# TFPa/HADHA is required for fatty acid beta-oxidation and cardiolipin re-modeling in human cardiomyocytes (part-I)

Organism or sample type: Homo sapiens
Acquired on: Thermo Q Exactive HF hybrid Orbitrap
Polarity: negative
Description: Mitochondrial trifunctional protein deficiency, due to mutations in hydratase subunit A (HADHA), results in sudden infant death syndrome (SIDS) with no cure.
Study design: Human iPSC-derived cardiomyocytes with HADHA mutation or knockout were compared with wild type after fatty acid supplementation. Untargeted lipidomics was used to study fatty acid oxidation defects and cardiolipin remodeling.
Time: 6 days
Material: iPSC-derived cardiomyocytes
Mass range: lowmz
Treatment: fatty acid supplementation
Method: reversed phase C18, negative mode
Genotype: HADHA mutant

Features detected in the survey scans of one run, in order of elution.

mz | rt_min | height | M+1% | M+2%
514.4923 | 2.23 | 9.9e5 | 40 | -
587.5082 | 2.23 | 6.7e5 | 30 | -
132.0192 | 2.23 | 5.6e5 | - | -
533.4552 | 2.23 | 5.2e5 | 45 | -
293.1756 | 2.23 | 4.4e5 | - | -
250.3439 | 2.23 | 4.2e5 | - | -
132.0556 | 2.23 | 4.0e5 | - | -
353.2810 | 2.23 | 3.6e5 | - | -
505.3754 | 2.23 | 3.5e5 | - | -
344.1353 | 2.23 | 3.3e5 | - | -
431.1931 | 2.23 | 2.8e5 | - | -
148.0506 | 2.23 | 2.8e5 | - | -
413.2221 | 2.23 | 2.8e5 | - | -
355.1585 | 2.23 | 2.7e5 | - | -
393.2847 | 2.23 | 2.6e5 | - | -
251.8555 | 2.23 | 2.5e5 | - | -
439.3063 | 2.23 | 2.4e5 | - | -
354.2759 | 2.23 | 1.3e5 | - | -
139.0060 | 2.23 | 1.1e5 | - | -
212.0204 | 2.24 | 6.6e5 | - | -
315.2538 | 2.24 | 4.0e5 | - | -
260.2668 | 2.24 | 3.5e5 | - | -
134.0348 | 2.24 | 3.4e5 | - | -
254.1148 | 2.24 | 2.1e5 | - | -
440.2842 | 2.24 | 1.3e5 | - | -
121.0395 | 2.24 | 2.7e5 | - | -
615.4586 | 2.24 | 2.2e5 | - | -
316.1040 | 2.24 | 1.1e5 | - | -
256.2204 | 2.25 | 3.8e5 | - | -
374.2812 | 2.25 | 2.5e5 | - | -
212.0999 | 2.26 | 1.7e5 | - | -
212.1286 | 2.26 | 5.6e5 | - | -
449.3124 | 2.26 | 1.6e5 | - | -
130.0399 | 2.27 | 4.3e5 | - | -
122.0347 | 2.27 | 2.9e5 | - | -
142.0399 | 2.27 | 2.2e5 | - | -
387.2518 | 2.27 | 2.0e5 | - | -
136.0505 | 2.27 | 1.5e5 | - | -
901.3659 | 2.28 | 1.7e5 | - | -
116.9333 | 2.29 | 1.2e5 | - | -
212.1299 | 2.29 | 7.1e5 | - | -
121.9428 | 2.29 | 1.8e5 | - | -
222.9364 | 2.32 | 1.5e5 | - | -
212.0209 | 2.32 | 5.4e5 | - | -
243.9531 | 2.34 | 2.4e5 | - | -
122.0347 | 2.34 | 2.0e5 | - | -
132.0192 | 2.36 | 5.0e5 | - | -
389.2911 | 2.37 | 8.5e5 | 22 | -
375.2752 | 2.37 | 2.8e5 | 12 | -
143.9903 | 2.37 | 1.9e5 | - | -
127.0004 | 2.38 | 6.5e5 | - | -
212.0967 | 2.38 | 1.2e5 | - | -
464.3145 | 2.40 | 8.6e5 | 30 | -
375.1851 | 2.40 | 1.2e5 | - | -
394.2630 | 2.41 | 9.9e5 | 17 | -
365.2461 | 2.41 | 2.7e5 | - | -
102.9307 | 2.41 | 2.5e5 | - | -
146.0349 | 2.41 | 1.1e5 | - | -
387.0262 | 2.41 | 1.1e5 | - | -
212.0525 | 2.41 | 1.4e5 | - | -
383.1747 | 2.41 | 1.3e5 | - | -
127.0001 | 2.42 | 7.8e5 | - | -
117.9274 | 2.42 | 6.8e5 | 5 | -
358.1512 | 2.42 | 4.0e5 | 25 | -
463.3285 | 2.42 | 3.9e5 | - | -
280.2646 | 2.42 | 3.4e5 | - | -
181.0086 | 2.42 | 2.4e5 | - | -
328.9844 | 2.42 | 2.1e5 | - | -
286.9738 | 2.42 | 1.7e5 | - | -
223.0197 | 2.42 | 1.7e5 | - | -
433.3357 | 2.42 | 1.6e5 | - | -
506.3778 | 2.42 | 1.6e5 | - | -
410.9876 | 2.42 | 1.5e5 | - | -
194.9054 | 2.42 | 1.3e5 | - | -
232.9653 | 2.42 | 1.2e5 | - | -
326.2703 | 2.42 | 1.2e5 | - | -
477.1579 | 2.42 | 1.2e5 | - | -
263.0125 | 2.42 | 1.2e5 | - | -
101.9325 | 2.43 | 9.5e5 | - | -
325.1843 | 2.43 | 8.5e5 | 18 | -
613.5239 | 2.43 | 6.5e5 | 55 | -
293.1759 | 2.43 | 6.2e5 | 21 | -
156.9800 | 2.43 | 5.8e5 | - | -
311.1687 | 2.43 | 5.4e5 | 26 | -
139.0059 | 2.43 | 5.1e5 | - | -
220.0197 | 2.43 | 4.8e5 | - | -
339.1993 | 2.43 | 2.7e5 | - | -
114.9329 | 2.43 | 2.7e5 | - | -
118.9257 | 2.43 | 1.9e5 | - | -
222.0168 | 2.43 | 1.8e5 | - | -
481.3309 | 2.43 | 1.8e5 | - | -
345.0155 | 2.43 | 1.7e5 | - | -
305.0232 | 2.43 | 1.6e5 | - | -
265.1481 | 2.43 | 1.5e5 | - | -
299.0061 | 2.43 | 1.5e5 | - | -
203.0569 | 2.43 | 1.3e5 | - | -
166.0321 | 2.43 | 1.3e5 | - | -
352.9455 | 2.43 | 1.2e5 | - | -
286.1116 | 2.43 | 1.2e5 | - | -
297.1529 | 2.43 | 1.2e5 | - | -
276.8745 | 2.43 | 1.2e5 | - | -
246.9811 | 2.44 | 4.4e5 | - | -
445.2551 | 2.44 | 3.7e5 | 17 | -
317.2252 | 2.44 | 2.7e5 | - | -
377.2366 | 2.44 | 2.3e5 | - | -
365.2310 | 2.44 | 2.2e5 | - | -
431.2393 | 2.44 | 2.0e5 | - | -
403.2440 | 2.44 | 2.0e5 | - | -
212.1001 | 2.44 | 1.3e5 | - | -
270.9427 | 2.44 | 1.3e5 | - | -
247.0176 | 2.44 | 1.2e5 | - | -
363.2517 | 2.45 | 9.0e5 | 32 | -
466.2998 | 2.45 | 1.7e5 | - | -
204.9702 | 2.45 | 1.5e5 | - | -
439.3066 | 2.45 | 1.0e6 | 28 | -
327.2542 | 2.45 | 6.9e5 | 19 | -
349.2360 | 2.45 | 3.8e5 | 14 | -
563.5054 | 2.45 | 1.7e5 | - | -
381.1740 | 2.45 | 1.3e5 | - | -
302.0886 | 2.45 | 1.3e5 | - | -
118.0398 | 2.46 | 4.5e5 | - | -
425.2911 | 2.46 | 4.3e5 | 28 | -
122.0348 | 2.46 | 3.0e5 | - | -
491.3594 | 2.46 | 2.4e5 | 24 | -
118.9683 | 2.46 | 1.4e5 | - | -
344.1355 | 2.47 | 3.1e5 | - | -
449.3127 | 2.47 | 2.5e5 | 20 | -
142.0400 | 2.47 | 2.4e5 | - | -
106.0398 | 2.48 | 5.5e5 | - | -
212.0590 | 2.48 | 3.1e5 | - | -
119.9458 | 2.51 | 4.8e5 | - | -
375.2752 | 2.51 | 1.4e5 | - | -
212.0174 | 2.52 | 7.0e5 | - | -
389.2912 | 2.52 | 6.3e5 | 20 | -
215.8986 | 2.52 | 1.2e5 | - | -
212.1338 | 2.53 | 5.3e5 | 12 | -
211.2251 | 2.53 | 1.2e5 | - | -
208.3511 | 2.53 | 1.2e5 | - | -
211.2291 | 2.54 | 1.2e5 | - | -
212.0967 | 2.54 | 1.4e5 | - | -
465.3222 | 2.55 | 1.3e5 | 49 | -
401.2908 | 2.56 | 7.1e5 | 28 | -
439.3067 | 2.56 | 1.9e5 | 17 | -
391.2628 | 2.56 | 1.8e5 | - | -
127.0001 | 2.57 | 8.5e5 | 4 | -
303.2330 | 2.57 | 1.3e5 | - | -
118.0398 | 2.60 | 4.3e5 | - | -
319.2641 | 2.60 | 1.6e5 | - | -
127.0001 | 2.62 | 8.5e5 | - | -
269.2486 | 2.62 | 6.4e5 | 20 | -
212.0152 | 2.62 | 4.4e5 | - | -
143.9903 | 2.62 | 2.4e5 | - | -
212.9269 | 2.63 | 1.2e5 | - | -
121.9428 | 2.64 | 1.9e5 | - | -
212.0157 | 2.67 | 5.7e5 | - | -
307.2643 | 2.68 | 9.8e5 | 23 | -
118.0398 | 2.68 | 4.2e5 | - | -
415.3066 | 2.70 | 1.0e6 | 26 | -
401.2908 | 2.70 | 2.7e5 | 31 | -
465.3049 | 2.75 | 2.3e5 | 30 | -
132.0192 | 2.76 | 4.8e5 | - | -
242.1760 | 2.76 | 1.0e6 | 19 | -
157.1224 | 2.76 | 7.0e5 | 10 | -
212.0212 | 2.77 | 5.6e5 | - | -
308.2678 | 2.77 | 1.9e5 | - | -
212.0523 | 2.77 | 1.3e5 | - | -
212.1298 | 2.78 | 6.7e5 | - | -
212.0590 | 2.78 | 3.5e5 | - | -
223.0278 | 2.79 | 2.8e5 | - | -
239.0594 | 2.79 | 8.2e5 | - | -
313.0785 | 2.79 | 3.8e5 | 17 | 8
240.0588 | 2.79 | 1.3e5 | - | -
118.0399 | 2.82 | 4.7e5 | - | -
108.0191 | 2.82 | 1.3e5 | - | -
379.2619 | 2.83 | 1.0e6 | 20 | 27
117.0446 | 2.83 | 1.5e5 | - | -
395.2956 | 2.84 | 2.0e5 | 15 | -
304.9399 | 2.85 | 1.3e5 | - | -
344.1354 | 2.86 | 1.4e5 | - | -
115.9195 | 2.87 | 8.0e5 | - | -
243.9530 | 2.87 | 2.6e5 | - | -
212.0556 | 2.88 | 2.1e5 | - | -
473.3063 | 2.89 | 6.2e5 | 38 | -
115.9195 | 2.91 | 7.3e5 | - | -
212.0195 | 2.91 | 7.2e5 | - | -
211.2289 | 2.91 | 1.2e5 | - | -
157.1224 | 2.92 | 1.1e6 | 8 | -
386.3279 | 2.92 | 1.1e5 | - | -
142.0192 | 2.93 | 2.6e5 | - | -
295.2642 | 2.93 | 2.0e5 | - | -
599.5265 | 2.93 | 1.4e5 | - | -
223.0198 | 2.93 | 1.3e5 | - | -
326.1878 | 2.93 | 1.3e5 | - | -
305.0230 | 2.93 | 1.3e5 | - | -
345.0154 | 2.93 | 1.2e5 | - | -
137.0345 | 2.93 | 1.2e5 | - | -
344.1354 | 2.93 | 5.1e5 | 12 | -
139.0059 | 2.93 | 3.9e5 | - | -
220.0198 | 2.93 | 2.3e5 | - | -
627.5579 | 2.93 | 2.1e5 | - | -
443.2105 | 2.93 | 2.1e5 | - | -
141.0522 | 2.93 | 1.8e5 | - | -
236.9710 | 2.93 | 1.7e5 | - | -
470.1980 | 2.93 | 1.6e5 | - | -
181.0086 | 2.94 | 2.2e5 | - | -
328.9843 | 2.94 | 1.9e5 | - | -
123.0552 | 2.94 | 1.6e5 | - | -
118.0399 | 2.95 | 5.6e5 | - | -
102.9307 | 2.95 | 2.9e5 | - | -
230.0487 | 2.95 | 2.7e5 | - | -
302.0886 | 2.95 | 1.7e5 | - | -
204.9702 | 2.95 | 1.6e5 | - | -
247.0175 | 2.95 | 1.4e5 | - | -
491.3597 | 2.96 | 8.5e5 | 33 | -
449.3123 | 2.96 | 7.0e5 | 41 | -
120.0555 | 2.96 | 4.3e5 | - | -
159.0666 | 2.96 | 2.1e5 | - | -
287.9942 | 2.96 | 1.8e5 | - | -
211.2261 | 2.96 | 1.5e5 | - | -
394.2872 | 2.96 | 1.1e5 | - | -
202.9868 | 2.96 | 2.8e5 | - | -
188.9709 | 2.96 | 1.3e5 | - | -
119.0239 | 2.97 | 2.7e5 | - | -
208.3512 | 2.97 | 1.3e5 | - | -
369.3013 | 2.97 | 1.2e5 | - | -
212.9246 | 2.98 | 1.6e5 | - | -
373.2959 | 2.99 | 3.5e5 | 26 | -
212.0161 | 3.00 | 6.9e5 | 10 | -
212.1286 | 3.00 | 6.1e5 | - | -
116.9333 | 3.00 | 1.3e5 | - | -
143.9145 | 3.01 | 1.8e5 | - | -
381.3374 | 3.01 | 1.6e5 | - | -
127.0003 | 3.02 | 7.9e5 | - | -
212.0205 | 3.03 | 6.2e5 | - | -
243.9530 | 3.04 | 3.1e5 | - | -
121.0283 | 3.04 | 1.2e5 | - | -
134.8935 | 3.06 | 4.2e5 | - | -
467.3379 | 3.06 | 3.4e5 | 36 | -
112.9844 | 3.06 | 2.6e5 | - | -
453.3221 | 3.06 | 2.1e5 | - | -
139.0059 | 3.07 | 3.4e5 | - | -
301.2536 | 3.07 | 2.0e5 | - | -
136.8906 | 3.07 | 1.4e5 | - | -
212.0151 | 3.07 | 5.1e5 | - | -
212.9260 | 3.07 | 1.9e5 | - | -
211.2281 | 3.07 | 1.8e5 | - | -
399.3117 | 3.08 | 3.3e5 | - | -
342.3015 | 3.08 | 1.7e5 | - | -
287.9944 | 3.08 | 1.7e5 | - | -
420.3228 | 3.08 | 1.4e5 | - | -
298.1298 | 3.08 | 1.2e5 | - | -
166.0320 | 3.08 | 1.1e5 | - | -
212.1321 | 3.09 | 8.1e5 | - | -
102.9307 | 3.09 | 3.1e5 | - | -
282.2522 | 3.09 | 1.7e5 | - | -
160.9785 | 3.09 | 1.6e5 | - | -
222.0168 | 3.09 | 1.5e5 | - | -
159.9780 | 3.10 | 4.0e5 | - | -
117.9274 | 3.10 | 3.8e5 | - | -
122.0348 | 3.10 | 2.8e5 | - | -
269.0881 | 3.10 | 2.2e5 | - | -
508.3491 | 3.10 | 2.1e5 | - | -
483.3277 | 3.10 | 1.9e5 | - | -
332.2703 | 3.10 | 1.9e5 | - | -
482.3329 | 3.10 | 1.9e5 | - | -
479.3742 | 3.10 | 1.7e5 | - | -
316.1040 | 3.10 | 1.7e5 | - | -
439.2834 | 3.10 | 1.6e5 | - | -
194.9053 | 3.10 | 1.6e5 | - | -
128.0341 | 3.10 | 1.3e5 | - | -
281.9584 | 3.10 | 4.3e5 | - | -
160.9729 | 3.10 | 3.4e5 | - | -
447.2703 | 3.11 | 1.0e6 | 36 | -
325.1843 | 3.11 | 9.5e5 | - | -
381.3123 | 3.11 | 4.4e5 | - | -
393.2841 | 3.11 | 4.0e5 | - | -
339.1996 | 3.11 | 3.3e5 | - | -
114.3291 | 3.11 | 3.2e5 | - | -
431.1925 | 3.11 | 3.1e5 | - | -
441.2535 | 3.11 | 2.8e5 | - | -
529.2738 | 3.11 | 2.7e5 | - | -
114.3315 | 3.11 | 1.6e5 | - | -
473.2822 | 3.11 | 1.5e5 | - | -
139.0059 | 3.12 | 1.1e6 | - | -
341.2225 | 3.12 | 1.1e6 | 13 | 42
379.2518 | 3.12 | 8.4e5 | - | -
293.1761 | 3.12 | 7.6e5 | - | -
671.5213 | 3.12 | 7.5e5 | 55 | -
277.5287 | 3.12 | 6.9e5 | - | -
220.0197 | 3.12 | 6.4e5 | - | -
383.1895 | 3.12 | 6.1e5 | - | -
481.3306 | 3.12 | 5.9e5 | - | -
402.3126 | 3.12 | 5.3e5 | - | -
515.3509 | 3.12 | 4.9e5 | - | -
311.1686 | 3.12 | 4.7e5 | - | -
423.2261 | 3.12 | 4.5e5 | - | -
319.2407 | 3.12 | 4.2e5 | - | -
132.0556 | 3.12 | 4.0e5 | - | -
507.3752 | 3.12 | 1.8e5 | - | -
405.3039 | 3.12 | 1.7e5 | - | -
302.0883 | 3.12 | 1.7e5 | - | -
114.9328 | 3.12 | 1.5e5 | - | -
465.3275 | 3.12 | 1.4e5 | - | -
253.2169 | 3.12 | 1.3e5 | - | -
648.3711 | 3.12 | 1.2e5 | - | -
687.5796 | 3.12 | 4.2e5 | - | -
450.3152 | 3.12 | 4.1e5 | - | -
729.6263 | 3.12 | 3.8e5 | - | -
156.9800 | 3.13 | 7.1e5 | - | -
383.1749 | 3.13 | 1.2e5 | - | -
132.0192 | 3.14 | 5.0e5 | - | -
120.0555 | 3.15 | 4.7e5 | - | -
212.1294 | 3.15 | 6.8e5 | - | -
130.0399 | 3.16 | 4.7e5 | - | -
136.8905 | 3.16 | 1.5e5 | - | -
123.0552 | 3.16 | 1.2e5 | - | -
212.9273 | 3.17 | 1.8e5 | - | -
279.2329 | 3.17 | 1.5e5 | - | -
434.3383 | 3.17 | 1.2e5 | - | -
525.4163 | 3.19 | 3.4e5 | 34 | -
447.3846 | 3.19 | 1.9e5 | - | -
511.4000 | 3.19 | 1.9e5 | - | -
501.3723 | 3.19 | 1.7e5 | - | -
528.3908 | 3.19 | 1.2e5 | - | -
212.0203 | 3.20 | 6.2e5 | - | -
479.3745 | 3.20 | 1.9e5 | - | -
121.9428 | 3.20 | 1.8e5 | - | -
143.9145 | 3.20 | 1.2e5 | - | -
178.0613 | 3.21 | 1.6e5 | - | -
477.3586 | 3.22 | 2.3e5 | - | -
223.0197 | 3.22 | 1.2e5 | - | -
116.9196 | 3.23 | 1.8e5 | - | -
435.3483 | 3.23 | 1.7e5 | - | -
114.9350 | 3.24 | 2.6e5 | - | -
208.3537 | 3.24 | 1.2e5 | - | -
215.8994 | 3.25 | 1.2e5 | - | -
445.3691 | 3.26 | 1.2e5 | - | -
212.0554 | 3.27 | 2.4e5 | - | -
523.4007 | 3.27 | 1.6e5 | - | -
212.0966 | 3.27 | 1.6e5 | - | -
208.3512 | 3.27 | 1.3e5 | - | -
499.3564 | 3.27 | 1.2e5 | - | -
165.0400 | 3.29 | 8.2e5 | - | -
212.0178 | 3.29 | 7.4e5 | - | -
239.0594 | 3.29 | 4.0e5 | - | -
314.0781 | 3.29 | 3.8e5 | - | -
315.0749 | 3.29 | 2.1e5 | - | -
655.1595 | 3.29 | 2.0e5 | - | -
223.0279 | 3.29 | 1.7e5 | - | -
297.0473 | 3.29 | 1.6e5 | - | -
656.1608 | 3.29 | 1.5e5 | - | -
463.3799 | 3.29 | 1.5e5 | 39 | -
119.9458 | 3.30 | 4.7e5 | - | -
243.9531 | 3.30 | 3.1e5 | - | -
143.9903 | 3.30 | 1.8e5 | - | -
222.9363 | 3.30 | 1.3e5 | - | -
212.9253 | 3.30 | 1.8e5 | - | -
118.9683 | 3.30 | 1.2e5 | - | -
171.1018 | 3.31 | 1.2e5 | - | -
297.2799 | 3.32 | 3.7e5 | - | -
215.8985 | 3.32 | 1.4e5 | - | -
236.9711 | 3.32 | 1.3e5 | - | -
288.0309 | 3.32 | 1.1e5 | - | -
571.1658 | 3.33 | 5.5e5 | 29 | -
141.0522 | 3.33 | 3.6e5 | - | -
311.2955 | 3.33 | 3.0e5 | - | -
587.5083 | 3.33 | 2.8e5 | - | -
241.2169 | 3.33 | 2.6e5 | - | -
389.2910 | 3.33 | 2.4e5 | - | -
316.1040 | 3.33 | 2.3e5 | - | -
558.3294 | 3.33 | 1.5e5 | - | -
166.0321 | 3.33 | 1.5e5 | - | -
111.0188 | 3.33 | 1.4e5 | - | -
253.2171 | 3.33 | 1.2e5 | - | -
137.0346 | 3.33 | 1.2e5 | - | -
232.3404 | 3.33 | 1.1e5 | - | -
433.3356 | 3.33 | 1.0e6 | 31 | -
104.8203 | 3.33 | 1.0e6 | - | -
331.2674 | 3.33 | 9.2e5 | 17 | -
293.1759 | 3.33 | 6.8e5 | 17 | -
112.9844 | 3.33 | 6.2e5 | - | -
104.9318 | 3.33 | 5.9e5 | - | -
184.0427 | 3.33 | 5.8e5 | - | -
230.0487 | 3.33 | 5.5e5 | - | -
615.5396 | 3.33 | 5.4e5 | 37 | -
344.1355 | 3.33 | 5.1e5 | 10 | -
227.2014 | 3.33 | 4.4e5 | 11 | -
405.3038 | 3.33 | 4.2e5 | - | -
103.2630 | 3.33 | 4.0e5 | - | -
416.2842 | 3.33 | 3.3e5 | - | -
235.8439 | 3.33 | 2.8e5 | - | -
365.2675 | 3.33 | 2.8e5 | - | -
188.9710 | 3.33 | 2.6e5 | - | -
351.2519 | 3.33 | 2.5e5 | - | -
103.3745 | 3.33 | 2.5e5 | - | -
104.8226 | 3.33 | 2.5e5 | - | -
302.0886 | 3.33 | 2.3e5 | - | -
122.0348 | 3.33 | 2.3e5 | - | -
285.2707 | 3.33 | 2.3e5 | - | -
276.9916 | 3.33 | 2.1e5 | - | -
